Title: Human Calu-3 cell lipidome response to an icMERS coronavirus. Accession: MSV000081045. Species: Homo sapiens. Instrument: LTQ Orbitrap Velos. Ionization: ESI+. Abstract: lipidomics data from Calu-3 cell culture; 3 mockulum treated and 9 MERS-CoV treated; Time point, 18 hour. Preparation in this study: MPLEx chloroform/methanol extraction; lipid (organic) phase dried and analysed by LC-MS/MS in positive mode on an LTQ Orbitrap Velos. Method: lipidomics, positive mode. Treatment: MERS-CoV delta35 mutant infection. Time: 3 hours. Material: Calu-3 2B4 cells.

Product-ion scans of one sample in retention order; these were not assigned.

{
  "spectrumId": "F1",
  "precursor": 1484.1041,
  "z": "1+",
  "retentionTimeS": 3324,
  "mz": [718.6205, 768.6936, 766.7559, 742.6757, 716.6577, 1425.1205, 764.6681, 949.8486, 791.6512, 756.6998, 782.7001, 780.8036, 750.7231, 951.8995, 692.7725, 733.2504, 749.7896, 761.5639, 1116.8372, 720.5875, 730.6261, 901.8182],
  "relInt": [100, 70, 52, 50, 28, 19, 10, 9, 9, 9, 9, 8, 7, 6, 6, 6, 6, 6, 6, 6, 6, 5]
}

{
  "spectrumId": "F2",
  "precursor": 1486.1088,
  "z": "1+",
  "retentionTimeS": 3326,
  "mz": [768.6521, 718.6270, 744.7108, 742.6438, 951.7634, 732.6354, 782.6782, 1426.9448, 719.8309, 901.8287, 769.6563, 883.5687, 717.6910, 828.0093, 706.7666, 766.6351, 692.8367, 740.7189, 723.5496, 809.6926, 726.7174, 872.3248],
  "relInt": [100, 72, 22, 19, 11, 11, 11, 7, 5, 5, 4, 3, 2, 2, 2, 2, 2, 2, 2, 2, 1, 1]
}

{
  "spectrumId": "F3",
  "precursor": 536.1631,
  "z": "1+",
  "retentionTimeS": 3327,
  "mz": [281.0510, 299.0615, 149.0447, 344.9763, 326.9658, 147.0656, 221.0842, 341.0174, 415.0366, 225.0428, 359.0284, 223.0636, 167.0554, 239.0948, 207.0323, 355.0701, 283.0301, 324.9863, 265.0202, 399.0053, 285.0095],
  "relInt": [100, 65, 58, 25, 20, 19, 14, 12, 11, 9, 8, 7, 7, 4, 3, 3, 2, 2, 2, 2, 1]
}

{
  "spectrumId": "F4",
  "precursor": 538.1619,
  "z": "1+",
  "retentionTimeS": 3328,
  "mz": [283.0479, 417.0342, 281.0508, 149.0446, 301.0585, 299.0612, 282.0512, 300.0613, 147.0653, 346.9731, 343.0148, 151.0414, 221.0842, 328.9627, 416.0367, 361.0258, 415.0356, 341.0161, 150.0437, 223.0651, 167.0552, 344.9771],
  "relInt": [100, 90, 85, 76, 69, 56, 45, 27, 25, 22, 20, 18, 18, 17, 15, 12, 12, 11, 11, 11, 10, 8]
}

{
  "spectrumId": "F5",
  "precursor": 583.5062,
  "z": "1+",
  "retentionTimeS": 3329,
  "mz": [279.2321, 565.5469, 285.2139, 269.1998, 491.5371, 203.2040, 509.5261, 201.0609, 261.2061, 267.2074, 287.3428, 277.3254, 547.5223, 170.9791, 135.0289, 535.6121, 381.3976, 241.2451, 161.1181, 189.1977, 271.2910, 213.2228],
  "relInt": [100, 25, 19, 16, 15, 10, 7, 6, 6, 6, 6, 6, 5, 4, 4, 4, 4, 3, 3, 3, 3, 3]
}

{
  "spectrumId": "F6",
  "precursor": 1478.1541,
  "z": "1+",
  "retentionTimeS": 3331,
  "mz": [718.6757, 760.6600, 744.7383, 774.6639, 943.7198, 732.6785, 734.6925, 717.9847, 1419.1118, 761.6328, 901.7957, 716.6840, 803.6759, 743.7706, 845.9073, 748.6725, 884.7777, 917.7174, 762.7410, 758.7889],
  "relInt": [100, 77, 17, 15, 12, 10, 9, 7, 7, 5, 3, 3, 2, 2, 1, 1, 1, 1, 1, 1]
}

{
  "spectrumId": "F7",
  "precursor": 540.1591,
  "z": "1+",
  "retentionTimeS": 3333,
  "mz": [283.0481, 301.0589, 149.0446, 151.0415, 285.0455, 284.0484, 281.0506, 282.0515, 419.0316, 303.0565, 302.0596, 147.0653, 300.0621, 346.9745, 348.9720, 299.0617, 328.9615, 150.0435, 330.9609, 223.0802, 149.0623, 345.0130],
  "relInt": [100, 73, 72, 48, 40, 37, 31, 30, 29, 28, 25, 22, 20, 20, 20, 19, 17, 16, 16, 15, 14, 13]
}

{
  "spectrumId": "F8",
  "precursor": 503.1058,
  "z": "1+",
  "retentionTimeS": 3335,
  "mz": [149.0445, 281.0507, 299.0611, 415.0361, 344.9758, 147.0654, 326.9653, 221.0839, 341.0171, 359.0282, 167.0551, 239.0946, 399.0042, 225.0437],
  "relInt": [100, 96, 63, 54, 39, 35, 32, 28, 25, 16, 11, 8, 2, 2]
}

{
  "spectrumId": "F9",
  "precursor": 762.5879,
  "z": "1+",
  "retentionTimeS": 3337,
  "mz": [184.0731, 186.0775, 185.0767, 187.0810, 124.9995, 127.0040, 188.0825, 98.9839],
  "relInt": [100, 44, 43, 10, 7, 2, 1, 1]
}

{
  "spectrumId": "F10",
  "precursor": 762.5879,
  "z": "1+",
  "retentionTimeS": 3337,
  "mz": [184.0097, 185.9670, 184.9904, 187.0092, 705.5276, 188.0629, 498.5205, 499.5468, 721.5829, 507.4251, 505.4002],
  "relInt": [100, 54, 51, 14, 13, 2, 2, 2, 2, 1, 1]
}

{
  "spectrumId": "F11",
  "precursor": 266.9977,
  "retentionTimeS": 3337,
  "mz": [224.9787],
  "relInt": [100]
}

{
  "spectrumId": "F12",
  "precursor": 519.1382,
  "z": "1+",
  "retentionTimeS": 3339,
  "mz": [281.0508, 299.0616, 149.0446, 147.0654, 326.9650, 415.0370, 344.9759, 221.0844, 341.0176, 223.0630, 359.0291, 292.8147, 250.1471, 149.1120, 338.0752, 214.1495, 182.8133, 218.8262, 98.8672, 218.8427, 372.3501],
  "relInt": [100, 59, 56, 21, 20, 19, 19, 18, 15, 12, 7, 6, 6, 5, 5, 5, 5, 5, 5, 4, 4]
}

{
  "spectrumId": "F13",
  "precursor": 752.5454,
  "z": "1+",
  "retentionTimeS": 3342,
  "mz": [365.2459, 364.2646, 391.2602, 366.2427, 734.5620, 388.2617, 390.2721, 389.2922, 392.2668, 387.2986, 362.2809, 363.3098, 361.2398, 611.5057, 733.6724, 267.2187, 266.2216, 693.5260, 572.6075, 268.3105],
  "relInt": [100, 77, 58, 51, 47, 44, 37, 33, 31, 23, 11, 9, 6, 4, 4, 3, 3, 3, 1, 1]
}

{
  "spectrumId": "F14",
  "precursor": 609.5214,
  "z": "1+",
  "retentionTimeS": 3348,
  "mz": [279.2653, 591.5989, 305.2751, 355.1165, 285.2455, 269.2198, 277.2758, 311.2277, 517.6294, 573.6089, 213.1212, 287.3183, 211.1607, 149.1444, 171.1532, 203.2471, 592.5898, 271.2941, 183.1353, 261.3077, 293.2893, 145.0303],
  "relInt": [100, 52, 31, 20, 10, 10, 8, 8, 8, 7, 6, 6, 6, 5, 5, 5, 5, 5, 5, 5, 4, 4]
}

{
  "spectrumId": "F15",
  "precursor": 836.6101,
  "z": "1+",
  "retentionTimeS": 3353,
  "mz": [183.9879, 651.5849, 184.9868, 185.9878, 522.4810, 749.6453, 554.4891, 572.5210],
  "relInt": [100, 19, 12, 4, 1, 1, 1, 1]
}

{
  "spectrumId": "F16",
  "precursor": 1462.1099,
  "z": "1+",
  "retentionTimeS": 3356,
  "mz": [885.6924, 884.5425, 744.6348, 718.4890, 308.0988, 1403.1234, 944.7952, 770.4939, 758.7960, 743.6748, 1113.0348, 707.7498, 941.9510, 702.5267, 761.6479, 1275.9752, 703.2488, 730.9901],
  "relInt": [100, 99, 37, 16, 11, 9, 7, 6, 6, 5, 4, 4, 3, 3, 2, 2, 2, 1]
}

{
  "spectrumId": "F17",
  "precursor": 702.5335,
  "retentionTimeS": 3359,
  "mz": [338.2768, 339.2795, 337.2734, 365.2642, 364.2606, 366.2661, 184.0734, 561.5233, 266.2852, 267.2867, 340.2924, 95.0855, 312.2610, 684.5221, 268.2906, 264.2410, 439.2977, 341.2968, 311.2606, 119.0875],
  "relInt": [100, 69, 61, 15, 12, 9, 4, 3, 3, 3, 3, 2, 2, 2, 2, 2, 1, 1, 1, 1]
}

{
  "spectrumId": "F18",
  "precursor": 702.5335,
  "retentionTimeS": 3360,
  "mz": [365.2843, 364.2859, 366.2714, 684.6144, 338.2937, 339.2957, 337.2795, 561.5356, 605.5433, 363.3376, 391.3900, 392.3591, 362.3372, 685.5738, 390.4711, 266.2783, 463.3356, 267.2946],
  "relInt": [100, 76, 63, 31, 24, 20, 17, 15, 3, 3, 3, 2, 2, 2, 1, 1, 1, 1]
}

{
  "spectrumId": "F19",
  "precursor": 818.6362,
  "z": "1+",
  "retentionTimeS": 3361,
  "mz": [760.7833, 184.0557, 759.6940, 633.7420, 677.6913, 758.6988, 552.5190, 800.8069, 632.6771, 255.2691, 619.7477, 796.4885, 720.6230, 506.4604, 775.7812, 763.9920, 631.8566, 605.8434, 582.5294, 676.7738],
  "relInt": [100, 71, 28, 16, 11, 7, 4, 3, 3, 3, 2, 2, 2, 2, 1, 1, 1, 1, 1, 1]
}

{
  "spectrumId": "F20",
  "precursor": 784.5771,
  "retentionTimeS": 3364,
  "mz": [724.6523, 725.5199, 723.9382, 600.6273, 601.6155, 184.0270, 599.6378],
  "relInt": [100, 47, 17, 16, 7, 6, 3]
}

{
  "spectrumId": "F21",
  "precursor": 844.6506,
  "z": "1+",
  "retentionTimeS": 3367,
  "mz": [785.5944, 786.6625, 659.7275, 784.6779, 844.6583, 703.6948, 183.9453, 826.7561, 746.4163, 661.8246, 775.0891, 762.6339, 506.5953, 659.0834, 504.5479, 631.6242, 749.6116, 514.4135, 801.7566, 479.4395, 645.8073, 588.3829],
  "relInt": [100, 62, 49, 11, 10, 9, 9, 8, 5, 3, 2, 2, 2, 2, 2, 2, 2, 2, 2, 2, 2, 2]
}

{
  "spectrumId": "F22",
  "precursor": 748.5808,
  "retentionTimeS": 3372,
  "mz": [184.0075, 364.2963, 705.5916, 385.3201, 730.5830, 607.6208, 704.6545, 185.0160, 266.2216, 412.3397, 496.4656, 390.3525],
  "relInt": [100, 39, 19, 15, 6, 4, 3, 2, 1, 1, 1, 1]
}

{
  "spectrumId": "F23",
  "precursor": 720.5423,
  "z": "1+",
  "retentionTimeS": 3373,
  "mz": [184.0730, 185.0767, 579.5246, 186.0775, 124.9996, 578.5177, 577.5115],
  "relInt": [100, 14, 13, 5, 2, 1, 1]
}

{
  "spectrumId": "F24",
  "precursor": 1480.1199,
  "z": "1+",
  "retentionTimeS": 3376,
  "mz": [719.6066, 761.6866, 762.6547, 720.6426, 718.6219, 760.6023, 944.8971, 734.6237, 733.7452, 732.7880, 945.9576, 801.7721, 775.7445, 693.6783, 786.5965, 1286.9418, 943.5713, 1420.5203, 1435.0549, 746.6841, 902.7019, 748.5603],
  "relInt": [100, 81, 73, 61, 49, 43, 18, 18, 12, 11, 11, 10, 10, 10, 10, 8, 8, 8, 8, 8, 7, 7]
}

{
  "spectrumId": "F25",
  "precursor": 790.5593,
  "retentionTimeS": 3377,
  "mz": [184.0730, 185.0766, 186.0774, 731.4983, 187.0807, 146.9816, 607.5071, 124.9994, 585.5225, 164.0073],
  "relInt": [100, 35, 33, 17, 9, 4, 4, 2, 2, 1]
}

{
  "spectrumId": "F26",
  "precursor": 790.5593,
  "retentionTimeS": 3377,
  "mz": [605.6335, 731.5503, 184.0288, 186.0213, 185.0149, 649.6855],
  "relInt": [100, 17, 15, 5, 5, 1]
}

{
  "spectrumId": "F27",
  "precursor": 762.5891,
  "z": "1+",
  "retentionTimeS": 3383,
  "mz": [183.9702, 184.9980, 378.2935, 186.0074, 385.3329, 744.6812],
  "relInt": [100, 24, 18, 8, 5, 3]
}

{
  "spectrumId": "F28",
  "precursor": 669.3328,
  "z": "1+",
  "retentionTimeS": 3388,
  "mz": [652.2377, 295.3286, 340.0505, 277.2938, 650.2390, 294.3268, 181.2276, 652.9322, 165.0975],
  "relInt": [100, 82, 28, 8, 4, 2, 2, 1, 1]
}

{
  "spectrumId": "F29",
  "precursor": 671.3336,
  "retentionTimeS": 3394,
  "mz": [654.1968, 295.2329, 297.3343, 296.2922, 342.0434, 652.8909, 340.0711, 277.2700, 278.3076, 341.2381, 179.2028],
  "relInt": [100, 39, 17, 12, 9, 7, 7, 4, 3, 3, 2]
}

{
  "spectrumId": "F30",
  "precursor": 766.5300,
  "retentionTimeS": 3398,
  "mz": [723.6025, 625.6292, 707.6204, 184.0515, 643.6627, 163.9529, 668.6092, 379.3516, 603.6659, 378.3438, 611.6949, 484.3648, 441.3401, 388.3720, 526.4464],
  "relInt": [100, 51, 11, 8, 6, 3, 3, 3, 3, 2, 2, 2, 1, 1, 1]
}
